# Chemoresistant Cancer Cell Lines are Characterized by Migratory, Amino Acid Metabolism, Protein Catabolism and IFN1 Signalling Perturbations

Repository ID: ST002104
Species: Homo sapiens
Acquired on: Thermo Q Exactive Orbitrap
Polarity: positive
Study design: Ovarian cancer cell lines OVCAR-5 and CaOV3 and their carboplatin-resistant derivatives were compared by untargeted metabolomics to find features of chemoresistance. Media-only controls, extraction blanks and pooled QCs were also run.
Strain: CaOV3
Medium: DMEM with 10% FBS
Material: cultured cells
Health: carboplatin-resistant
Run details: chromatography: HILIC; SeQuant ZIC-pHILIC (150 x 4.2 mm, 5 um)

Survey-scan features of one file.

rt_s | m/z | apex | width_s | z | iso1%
11 | 144.987 | 4.8e6 | 4 | - | -
37 | 144.963 | 2.8e6 | 4 | - | -
37 | 145.004 | 2.2e6 | 9 | - | -
37 | 146.961 | 1.3e6 | 3 | - | -
37 | 145.030 | 1.0e6 | 43 | - | -
37 | 147.002 | 1.0e6 | 25 | - | -
49 | 144.973 | 2.2e6 | 49 | - | -
50 | 145.027 | 1.0e6 | 45 | - | -
52 | 144.967 | 1.5e6 | 25 | - | -
54 | 146.985 | 2.5e6 | 6 | - | -
59 | 351.251 | 1.2e6 | 17 | - | -
59 | 146.968 | 1.1e6 | 54 | - | -
61 | 144.959 | 1.4e6 | 17 | - | -
64 | 146.996 | 1.0e6 | 17 | - | -
66 | 145.002 | 1.9e6 | 16 | - | -
66 | 144.967 | 1.2e6 | 7 | - | -
73 | 144.963 | 1.3e6 | 4 | - | -
76 | 146.968 | 1.1e6 | 8 | - | -
77 | 144.967 | 1.1e6 | 4 | - | -
78 | 144.987 | 5.1e6 | 17 | - | -
80 | 146.996 | 1.0e6 | 29 | - | -
81 | 144.963 | 1.4e6 | 9 | - | -
83 | 145.029 | 1.1e6 | 58 | - | -
86 | 146.968 | 1.1e6 | 6 | - | -
89 | 146.990 | 1.8e6 | 8 | - | -
89 | 144.967 | 1.4e6 | 11 | - | -
91 | 145.001 | 1.7e6 | 7 | - | -
91 | 144.960 | 1.3e6 | 5 | - | -
96 | 116.071 | 9.5e5 | 106 | - | -
96 | 146.961 | 9.1e5 | 9 | - | -
97 | 144.973 | 2.3e6 | 92 | - | -
97 | 144.963 | 1.8e6 | 5 | - | -
97 | 145.005 | 1.6e6 | 7 | - | -
103 | 145.001 | 2.0e6 | 11 | - | -
104 | 146.968 | 1.1e6 | 90 | - | -
106 | 144.937 | 1.2e6 | 37 | - | -
112 | 144.957 | 9.4e5 | 17 | - | -
115 | 144.967 | 1.7e6 | 20 | - | -
120 | 145.003 | 2.6e6 | 27 | - | -
120 | 144.964 | 2.5e6 | 4 | - | -
124 | 146.985 | 2.5e6 | 10 | - | -
133 | 144.960 | 2.0e6 | 11 | - | -
133 | 147.001 | 1.2e6 | 31 | - | -
133 | 146.958 | 8.9e5 | 13 | - | -
134 | 145.027 | 1.1e6 | 80 | - | -
141 | 146.985 | 2.5e6 | 7 | - | -
142 | 145.004 | 1.3e6 | 5 | - | -
146 | 144.967 | 1.2e6 | 16 | - | -
146 | 145.001 | 9.1e5 | 5 | - | -
162 | 144.939 | 8.9e5 | 55 | - | -
165 | 144.966 | 1.4e6 | 4 | - | -
167 | 141.114 | 1.6e6 | 85 | - | -
168 | 145.031 | 8.8e5 | 33 | - | -
169 | 145.001 | 1.7e6 | 13 | - | -
169 | 144.967 | 1.3e6 | 15 | - | -
171 | 144.960 | 8.7e5 | 17 | - | -
175 | 112.087 | 1.6e6 | 37 | - | -
175 | 144.963 | 9.7e5 | 20 | - | -
178 | 684.572 | 8.9e5 | 44 | - | -
179 | 400.244 | 1.1e6 | 42 | - | -
181 | 373.233 | 4.3e6 | 114 | - | -
181 | 475.297 | 3.6e6 | 9 | 1 | 32
182 | 788.542 | 1.7e6 | 10 | 1 | 50
182 | 570.473 | 1.4e6 | 8 | - | -
182 | 520.356 | 1.2e6 | 5 | - | -
182 | 838.558 | 1.1e6 | 7 | 1 | 46
182 | 814.557 | 1.1e6 | 7 | - | -
183 | 904.590 | 1.9e6 | 9 | 1 | 53
183 | 906.605 | 1.8e6 | 8 | 1 | 57
184 | 1210.814 | 2.6e6 | 9 | 1 | 92
184 | 880.589 | 1.4e6 | 6 | 1 | 45
185 | 801.551 | 4.1e6 | 7 | 1 | 52
185 | 990.666 | 2.2e6 | 8 | 1 | 61
185 | 790.558 | 1.7e6 | 9 | 1 | 58
185 | 1006.661 | 1.5e6 | 5 | 1 | 50
185 | 588.485 | 1.1e6 | 10 | - | -
185 | 878.575 | 1.0e6 | 7 | 1 | 54
185 | 387.331 | 2.4e6 | 12 | - | -
185 | 762.526 | 1.1e6 | 6 | - | -
185 | 437.345 | 1.0e6 | 7 | - | -
185 | 132.758 | 9.7e5 | 8 | - | -
186 | 841.337 | 3.5e6 | 17 | 1 | 50
186 | 674.462 | 3.1e6 | 9 | 1 | 46
186 | 618.313 | 3.1e6 | 9 | 1 | 47
186 | 402.338 | 2.1e6 | 7 | - | -
186 | 931.274 | 1.1e6 | 6 | - | -
187 | 586.439 | 4.9e6 | 10 | 1 | 37
187 | 712.380 | 3.3e6 | 15 | - | -
187 | 401.326 | 2.3e6 | 14 | - | -
187 | 536.166 | 1.4e6 | 9 | - | -
187 | 610.184 | 1.3e6 | 7 | - | -
187 | 666.463 | 1.1e6 | 9 | - | -
187 | 487.334 | 9.4e5 | 5 | - | -
187 | 602.415 | 8.7e5 | 5 | - | -
187 | 548.386 | 8.7e5 | 5 | - | -
188 | 436.342 | 3.0e6 | 9 | - | -
188 | 766.535 | 1.4e6 | 10 | - | -
188 | 430.377 | 1.3e6 | 15 | - | -
188 | 190.050 | 1.2e6 | 23 | - | -
188 | 170.118 | 1.0e6 | 8 | - | -
189 | 1000.788 | 5.0e6 | 8 | 1 | 64
189 | 1108.933 | 4.4e6 | 8 | 1 | 55
189 | 770.670 | 3.3e6 | 9 | 1 | 42
189 | 404.236 | 2.2e6 | 9 | - | -
189 | 930.270 | 2.1e6 | 12 | - | -
189 | 603.466 | 1.2e6 | 10 | - | -
189 | 724.528 | 1.2e6 | 14 | 1 | 69
189 | 504.360 | 1.2e6 | 6 | - | -
189 | 463.379 | 1.0e6 | 7 | - | -
190 | 665.461 | 5.5e6 | 13 | - | -
190 | 558.509 | 3.7e6 | 14 | 1 | 28
190 | 491.348 | 3.3e6 | 10 | - | -
190 | 551.504 | 2.6e6 | 17 | - | -
190 | 420.259 | 2.6e6 | 11 | - | -
190 | 530.479 | 2.5e6 | 12 | 1 | 39
190 | 747.593 | 2.1e6 | 9 | - | -
190 | 1107.930 | 1.8e6 | 7 | - | -
190 | 419.316 | 1.7e6 | 8 | - | -
190 | 928.273 | 1.3e6 | 10 | 1 | 51
190 | 460.294 | 1.2e6 | 16 | - | -
190 | 843.338 | 1.1e6 | 10 | - | -
190 | 638.572 | 1.0e6 | 9 | - | -
191 | 739.610 | 2.2e6 | 15 | - | -
191 | 754.535 | 1.7e6 | 19 | - | -
191 | 798.587 | 1.6e6 | 11 | - | -
191 | 748.530 | 1.5e6 | 9 | - | -
191 | 804.550 | 1.5e6 | 9 | - | -
191 | 503.321 | 1.2e6 | 18 | - | -
191 | 504.322 | 1.2e6 | 16 | - | -
191 | 121.029 | 1.1e6 | 9 | - | -
191 | 209.154 | 1.0e6 | 12 | - | -
192 | 740.619 | 4.0e6 | 14 | - | -
192 | 839.338 | 3.2e6 | 16 | 1 | 63
192 | 1079.900 | 2.9e6 | 9 | - | -
192 | 780.552 | 2.8e6 | 21 | - | -
192 | 676.679 | 2.1e6 | 11 | - | -
192 | 750.545 | 2.0e6 | 13 | - | -
192 | 660.577 | 1.9e6 | 8 | - | -
192 | 836.613 | 1.7e6 | 38 | 1 | 58
192 | 356.372 | 1.6e6 | 31 | - | -
192 | 793.592 | 1.5e6 | 20 | - | -
192 | 485.290 | 9.3e5 | 12 | - | -
193 | 708.606 | 1.3e6 | 10 | - | -
193 | 376.284 | 8.6e5 | 8 | - | -
193 | 600.469 | 8.6e5 | 11 | - | -
194 | 806.568 | 4.6e6 | 17 | 1 | 49
194 | 418.353 | 2.9e6 | 17 | - | -
194 | 468.390 | 1.3e6 | 12 | - | -
194 | 620.437 | 9.5e5 | 11 | - | -
194 | 792.588 | 2.6e6 | 14 | - | -
194 | 832.584 | 2.6e6 | 14 | 1 | 57
194 | 366.373 | 2.4e6 | 17 | - | -
194 | 226.180 | 2.3e6 | 18 | - | -
194 | 244.191 | 2.2e6 | 14 | - | -
194 | 735.568 | 2.2e6 | 16 | - | -
194 | 702.505 | 2.0e6 | 25 | - | -
194 | 818.604 | 2.0e6 | 15 | - | -
194 | 612.555 | 1.5e6 | 17 | - | -
194 | 441.339 | 1.4e6 | 16 | - | -
194 | 616.579 | 1.2e6 | 23 | - | -
194 | 407.279 | 1.2e6 | 10 | - | -
195 | 675.676 | 4.6e6 | 11 | - | -
195 | 502.317 | 4.2e6 | 15 | - | -
195 | 712.587 | 3.2e6 | 42 | - | -
195 | 776.576 | 2.3e6 | 17 | 1 | 60
195 | 748.541 | 1.7e6 | 13 | - | -
195 | 334.311 | 1.6e6 | 22 | - | -
195 | 532.386 | 1.2e6 | 17 | - | -
195 | 87.399 | 1.1e6 | 11 | - | -
195 | 362.269 | 1.1e6 | 12 | - | -
195 | 87.176 | 9.1e5 | 20 | - | -
196 | 313.273 | 5.1e6 | 26 | - | -
196 | 374.327 | 2.5e6 | 28 | - | -
196 | 696.649 | 2.4e6 | 13 | - | -
196 | 774.558 | 2.2e6 | 17 | - | -
196 | 267.268 | 1.6e6 | 15 | - | -
196 | 781.554 | 1.4e6 | 14 | - | -
196 | 404.373 | 1.4e6 | 14 | - | -
196 | 512.416 | 1.4e6 | 9 | - | -
196 | 838.627 | 1.1e6 | 9 | - | -
196 | 346.188 | 1.1e6 | 12 | - | -
197 | 679.572 | 3.9e6 | 33 | - | -
197 | 794.606 | 3.0e6 | 27 | 1 | 66
197 | 707.605 | 2.7e6 | 18 | - | -
197 | 728.521 | 2.6e6 | 12 | - | -
197 | 315.174 | 2.6e6 | 50 | - | -
197 | 579.535 | 2.0e6 | 25 | - | -
197 | 703.513 | 1.1e6 | 20 | - | -
197 | 330.246 | 9.3e5 | 13 | - | -
197 | 556.442 | 8.6e5 | 14 | - | -
197 | 178.650 | 8.6e5 | 30 | - | -
198 | 718.577 | 4.4e6 | 35 | - | -
198 | 812.614 | 3.8e6 | 39 | 1 | 54
198 | 719.566 | 3.7e6 | 50 | - | -
198 | 299.258 | 3.0e6 | 15 | - | -
198 | 834.598 | 2.6e6 | 27 | 1 | 54
198 | 770.606 | 2.0e6 | 25 | 1 | 50
198 | 768.593 | 1.9e6 | 8 | - | -
198 | 415.342 | 1.2e6 | 16 | - | -
199 | 310.311 | 2.6e6 | 32 | - | -
199 | 711.579 | 1.7e6 | 32 | - | -
199 | 796.617 | 1.4e6 | 28 | - | -
199 | 444.332 | 1.2e6 | 10 | - | -
199 | 488.358 | 1.1e6 | 9 | - | -
199 | 692.558 | 1.0e6 | 7 | - | -
199 | 355.346 | 1.0e6 | 14 | - | -
199 | 424.362 | 1.0e6 | 12 | - | -
200 | 395.293 | 5.1e6 | 21 | - | -
200 | 354.337 | 4.2e6 | 20 | - | -
200 | 746.601 | 3.2e6 | 12 | - | -
200 | 421.318 | 2.3e6 | 22 | - | -
200 | 716.559 | 2.1e6 | 21 | - | -
200 | 652.544 | 2.0e6 | 23 | - | -
200 | 1054.873 | 1.8e6 | 42 | - | -
200 | 690.540 | 1.4e6 | 26 | - | -
200 | 729.526 | 1.2e6 | 16 | - | -
200 | 729.587 | 1.1e6 | 23 | - | -
201 | 373.295 | 3.9e6 | 19 | - | -
201 | 717.615 | 3.4e6 | 50 | - | -
201 | 744.587 | 3.4e6 | 30 | - | -
201 | 332.288 | 2.8e6 | 35 | - | -
201 | 316.285 | 2.6e6 | 11 | - | -
201 | 345.185 | 2.5e6 | 45 | - | -
201 | 357.300 | 1.9e6 | 34 | - | -
201 | 87.400 | 1.3e6 | 11 | - | -
201 | 673.527 | 1.3e6 | 18 | - | -
201 | 314.277 | 9.5e5 | 9 | - | -
201 | 281.247 | 8.8e5 | 14 | - | -
202 | 353.266 | 4.4e6 | 49 | - | -
202 | 355.284 | 3.6e6 | 18 | - | -
202 | 720.565 | 1.8e6 | 22 | - | -
202 | 728.582 | 1.2e6 | 15 | - | -
202 | 431.095 | 1.2e6 | 7 | - | -
202 | 324.826 | 9.4e5 | 4 | - | -
203 | 676.545 | 1.9e6 | 23 | - | -
203 | 375.310 | 1.6e6 | 29 | - | -
204 | 1053.873 | 4.2e6 | 60 | - | -
204 | 702.561 | 3.0e6 | 31 | - | -
204 | 1051.872 | 3.0e6 | 42 | - | -
204 | 409.179 | 2.6e6 | 12 | - | -
204 | 167.034 | 2.6e6 | 14 | - | -
204 | 413.308 | 2.3e6 | 34 | - | -
204 | 284.222 | 1.6e6 | 30 | - | -
204 | 432.238 | 1.6e6 | 18 | - | -
204 | 763.595 | 1.5e6 | 21 | - | -
204 | 669.548 | 1.4e6 | 11 | - | -
204 | 756.616 | 1.1e6 | 12 | - | -
204 | 678.506 | 2.6e6 | 20 | - | -
204 | 747.602 | 2.1e6 | 22 | - | -
204 | 480.405 | 2.1e6 | 28 | - | -
204 | 772.621 | 1.5e6 | 27 | - | -
205 | 675.543 | 4.2e6 | 28 | - | -
205 | 705.582 | 2.0e6 | 34 | - | -
205 | 700.589 | 1.3e6 | 26 | - | -
206 | 286.238 | 3.7e6 | 29 | - | -
206 | 359.164 | 2.0e6 | 15 | - | -
206 | 717.560 | 1.5e6 | 17 | - | -
206 | 271.227 | 1.3e6 | 16 | - | -
206 | 297.243 | 1.3e6 | 14 | - | -
206 | 355.340 | 1.2e6 | 6 | - | -
206 | 391.258 | 9.5e5 | 5 | - | -
206 | 185.154 | 9.5e5 | 12 | - | -
207 | 351.289 | 5.1e6 | 33 | - | -
207 | 615.575 | 3.7e6 | 39 | - | -
207 | 1025.841 | 3.0e6 | 37 | - | -
207 | 370.330 | 1.9e6 | 14 | - | -
207 | 362.290 | 1.7e6 | 15 | - | -
207 | 96.827 | 1.4e6 | 11 | - | -
207 | 789.614 | 1.4e6 | 24 | - | -
207 | 146.987 | 1.3e6 | 28 | - | -
207 | 730.598 | 1.2e6 | 19 | - | -
207 | 167.143 | 1.2e6 | 19 | - | -
208 | 745.592 | 2.0e6 | 23 | - | -
208 | 814.628 | 1.8e6 | 41 | - | -
208 | 246.152 | 1.7e6 | 9 | - | -
208 | 87.400 | 1.3e6 | 15 | - | -
208 | 149.133 | 9.8e5 | 12 | - | -
209 | 482.420 | 2.7e6 | 31 | 1 | 39
209 | 642.603 | 1.9e6 | 23 | 1 | 60
210 | 1024.838 | 5.3e6 | 38 | - | -
210 | 769.540 | 2.7e6 | 20 | - | -
210 | 689.581 | 2.5e6 | 34 | - | -
210 | 524.299 | 1.8e6 | 14 | - | -
210 | 392.337 | 1.4e6 | 14 | - | -
210 | 352.321 | 1.3e6 | 25 | - | -
210 | 508.436 | 1.2e6 | 25 | - | -
210 | 338.363 | 1.1e6 | 24 | - | -
210 | 510.452 | 1.1e6 | 14 | - | -
210 | 311.185 | 1.0e6 | 7 | - | -
211 | 704.578 | 5.5e6 | 28 | - | -
211 | 349.314 | 5.1e6 | 22 | - | -
211 | 478.389 | 2.9e6 | 23 | - | -
211 | 347.279 | 1.3e6 | 14 | - | -
211 | 209.190 | 1.2e6 | 14 | - | -
211 | 476.374 | 1.1e6 | 14 | - | -
211 | 239.237 | 9.0e5 | 5 | - | -
211 | 385.295 | 8.7e5 | 13 | - | -
212 | 657.545 | 3.4e6 | 27 | - | -
212 | 329.269 | 1.2e6 | 8 | - | -
212 | 685.516 | 9.6e5 | 8 | - | -
212 | 669.546 | 9.4e5 | 5 | - | -
212 | 356.282 | 9.3e5 | 8 | - | -
213 | 269.211 | 1.1e6 | 33 | - | -
213 | 1108.928 | 1.1e6 | 14 | - | -
214 | 450.356 | 2.4e6 | 20 | - | -
214 | 264.253 | 1.4e6 | 29 | - | -
214 | 308.244 | 1.3e6 | 12 | - | -
214 | 441.339 | 1.2e6 | 24 | - | -
214 | 1026.844 | 1.1e6 | 27 | - | -
215 | 1023.838 | 2.5e6 | 49 | - | -
215 | 682.574 | 1.3e6 | 7 | - | -
215 | 550.386 | 9.4e5 | 7 | - | -
216 | 429.377 | 4.9e6 | 37 | - | -
216 | 304.158 | 2.6e6 | 12 | - | -
216 | 91.054 | 1.2e6 | 10 | - | -
216 | 247.227 | 1.2e6 | 23 | - | -
216 | 276.217 | 1.1e6 | 7 | - | -
216 | 416.780 | 1.0e6 | 58 | - | -
216 | 209.154 | 1.0e6 | 14 | - | -
216 | 334.310 | 9.7e5 | 8 | - | -
216 | 324.826 | 9.2e5 | 7 | - | -
217 | 524.370 | 2.4e6 | 33 | - | -
217 | 442.340 | 1.2e6 | 5 | - | -
218 | 630.511 | 3.0e6 | 25 | - | -
218 | 369.079 | 2.4e6 | 12 | - | -
218 | 506.361 | 1.3e6 | 32 | - | -
218 | 770.671 | 1.2e6 | 26 | - | -
218 | 196.885 | 9.4e5 | 18 | - | -
219 | 456.397 | 2.1e6 | 20 | - | -
219 | 158.081 | 1.6e6 | 17 | - | -
219 | 217.180 | 1.4e6 | 13 | - | -
219 | 739.609 | 1.1e6 | 14 | - | -
220 | 331.205 | 4.5e6 | 11 | - | -
220 | 651.542 | 2.2e6 | 28 | - | -
220 | 389.114 | 1.6e6 | 13 | - | -
220 | 600.502 | 1.1e6 | 23 | - | -
221 | 272.186 | 5.0e6 | 10 | - | -
221 | 453.377 | 3.8e6 | 33 | - | -
221 | 288.253 | 3.1e6 | 33 | - | -
221 | 255.159 | 2.6e6 | 11 | - | -
221 | 572.469 | 2.3e6 | 13 | - | -
221 | 517.332 | 2.3e6 | 15 | - | -
221 | 276.126 | 1.7e6 | 8 | - | -
221 | 546.356 | 1.5e6 | 23 | - | -
221 | 384.295 | 1.2e6 | 12 | - | -
221 | 285.817 | 1.2e6 | 23 | - | -
221 | 106.588 | 1.1e6 | 24 | - | -
221 | 789.616 | 1.0e6 | 24 | - | -
222 | 440.373 | 3.1e6 | 33 | 1 | 38
222 | 239.128 | 2.6e6 | 13 | - | -
222 | 414.358 | 2.1e6 | 28 | - | -
222 | 480.310 | 2.1e6 | 26 | - | -
222 | 770.605 | 1.7e6 | 19 | - | -
222 | 568.340 | 1.3e6 | 31 | - | -
222 | 631.514 | 1.3e6 | 19 | - | -
222 | 354.269 | 1.2e6 | 35 | - | -
222 | 436.354 | 1.2e6 | 31 | - | -
222 | 362.291 | 8.7e5 | 5 | - | -
222 | 309.227 | 8.6e5 | 11 | - | -
222 | 412.342 | 2.5e6 | 24 | - | -
222 | 508.377 | 2.2e6 | 31 | 1 | 38
222 | 691.530 | 2.1e6 | 47 | 1 | 39
222 | 447.311 | 2.1e6 | 21 | - | -
222 | 1082.905 | 9.5e5 | 8 | - | -
223 | 228.196 | 4.8e6 | 22 | - | -
223 | 434.339 | 4.5e6 | 24 | - | -
223 | 426.298 | 1.7e6 | 31 | - | -
223 | 272.131 | 1.7e6 | 10 | - | -
223 | 163.075 | 1.5e6 | 15 | - | -
223 | 570.355 | 1.4e6 | 14 | - | -
223 | 707.601 | 1.3e6 | 13 | - | -
223 | 372.751 | 1.2e6 | 59 | - | -
224 | 85.029 | 1.9e6 | 34 | - | -
224 | 85.026 | 1.8e6 | 37 | - | -
224 | 144.994 | 1.4e6 | 14 | - | -
224 | 327.847 | 1.3e6 | 35 | - | -
224 | 430.379 | 1.3e6 | 14 | - | -
225 | 403.305 | 1.3e6 | 15 | - | -
225 | 345.221 | 9.9e5 | 15 | - | -
226 | 453.845 | 1.7e6 | 24 | - | -
226 | 229.199 | 1.1e6 | 12 | - | -
226 | 145.122 | 1.1e6 | 9 | - | -
226 | 326.254 | 1.0e6 | 11 | - | -
227 | 497.344 | 3.6e6 | 24 | - | -
227 | 590.480 | 3.4e6 | 11 | 1 | 46
227 | 435.343 | 1.3e6 | 23 | - | -
227 | 520.339 | 1.3e6 | 32 | - | -
227 | 412.781 | 1.1e6 | 7 | - | -
227 | 130.086 | 9.2e5 | 9 | - | -
228 | 425.345 | 5.1e6 | 30 | - | -
228 | 186.113 | 4.9e6 | 8 | - | -
228 | 151.097 | 4.8e6 | 11 | - | -
228 | 480.345 | 2.9e6 | 25 | - | -
228 | 544.341 | 2.2e6 | 15 | - | -
228 | 561.452 | 2.0e6 | 5 | - | -
228 | 89.060 | 1.2e6 | 9 | - | -
228 | 324.826 | 1.0e6 | 35 | - | -
228 | 438.297 | 9.0e5 | 13 | - | -
229 | 133.086 | 1.5e6 | 13 | - | -
229 | 811.601 | 1.4e6 | 14 | - | -
